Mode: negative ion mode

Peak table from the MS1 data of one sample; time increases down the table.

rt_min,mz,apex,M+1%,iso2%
17.36,797.531,7.1e0,-,-
17.38,715.145,1.8e1,-,-
17.38,637.134,1.8e1,-,-
17.38,808.608,1.6e1,-,-
17.40,169.976,2.3e1,-,-
17.40,517.098,1.2e1,-,-
17.40,736.121,7.1e0,-,-
17.40,197.848,6.8e0,-,-
17.40,710.519,6.5e0,-,-
17.41,169.872,2.7e1,-,-
17.41,126.899,2.2e1,-,-
17.41,144.881,2.0e1,-,-
17.41,268.768,1.7e1,-,-
17.41,164.889,1.4e1,-,-
17.41,234.815,1.0e1,-,-
17.41,187.880,6.5e0,-,-
17.43,808.588,1.9e1,-,-
17.43,132.919,1.9e1,-,-
17.43,668.485,1.7e1,-,-
17.45,695.519,3.0e1,-,-
17.45,258.975,2.6e1,-,-
17.45,667.486,1.8e1,-,-
17.45,368.971,1.7e1,-,-
17.45,323.173,9.1e0,-,-
17.46,184.858,2.5e1,-,-
17.46,126.902,2.4e1,-,-
17.46,136.886,1.7e1,-,-
17.46,192.979,5.1e0,-,-
17.48,201.852,2.3e1,-,-
17.48,142.879,1.9e1,-,-
17.48,179.004,1.0e1,-,-
17.48,113.986,9.1e0,-,-
17.50,180.983,1.6e1,-,-
17.50,595.153,1.3e1,-,-
17.50,437.324,1.2e1,-,-
17.50,1002.247,1.1e1,-,-
17.50,196.993,1.1e1,-,-
17.52,156.887,1.2e1,-,-
17.52,568.943,1.0e1,-,-
17.55,669.469,2.1e1,-,-
17.55,161.887,1.8e1,-,-
17.57,723.547,1.2e1,-,-
17.58,180.832,2.1e1,-,-
17.58,159.885,1.5e1,-,-
17.58,158.888,1.2e1,-,-
17.58,339.186,1.2e1,-,-
17.60,176.838,2.1e1,-,-
17.60,764.556,1.1e1,-,-
17.60,737.571,1.0e1,-,-
17.62,146.894,1.2e1,-,-
17.63,325.173,2.9e1,-,-
17.63,368.965,1.7e1,-,-
17.65,948.191,1.4e1,-,-
17.65,114.934,1.1e1,-,-
17.67,509.217,1.8e1,-,-
17.69,144.918,3.3e1,-,-
17.69,724.840,2.0e1,-,-
17.69,859.522,1.8e1,-,-
17.70,735.135,2.1e1,-,-
17.72,167.872,3.1e1,-,-
17.72,129.970,2.5e1,-,-
17.72,144.877,2.3e1,-,-
17.72,740.808,2.3e1,-,-
17.72,645.512,1.9e1,-,-
17.72,484.846,1.7e1,-,-
17.74,536.859,2.8e1,-,-
17.74,258.971,2.5e1,-,-
17.74,604.848,2.5e1,-,-
17.74,672.831,2.3e1,-,-
17.74,688.802,2.1e1,-,-
17.75,468.872,2.2e1,-,-
17.75,238.920,1.3e1,-,-
17.77,332.911,2.2e1,-,-
17.87,136.901,2.2e1,-,-
17.89,613.622,3.2e1,-,-
17.91,262.845,2.8e1,-,-
17.94,490.656,3.5e1,-,-
17.96,398.705,3.3e1,-,-
17.96,240.856,2.9e1,-,-
17.96,260.816,2.8e1,-,-
17.97,393.696,3.3e1,-,-
17.97,925.314,3.2e1,-,-
17.97,368.713,3.1e1,-,-
17.99,778.423,3.4e1,-,-
17.99,653.491,3.4e1,-,-
17.99,481.662,3.3e1,-,-
17.99,246.853,3.1e1,-,-
17.99,919.332,2.7e1,-,-
17.99,245.811,2.5e1,-,-
18.01,648.488,3.5e1,-,-
18.01,163.883,2.8e1,-,-
18.01,320.743,2.6e1,-,-
18.03,543.582,3.2e1,-,-
18.03,166.886,3.1e1,-,-
18.03,860.413,3.0e1,-,-
18.04,694.462,3.5e1,-,-
18.04,184.885,3.0e1,-,-
18.06,759.445,3.3e1,-,-
18.06,578.555,3.2e1,-,-
18.06,247.805,2.3e1,-,-
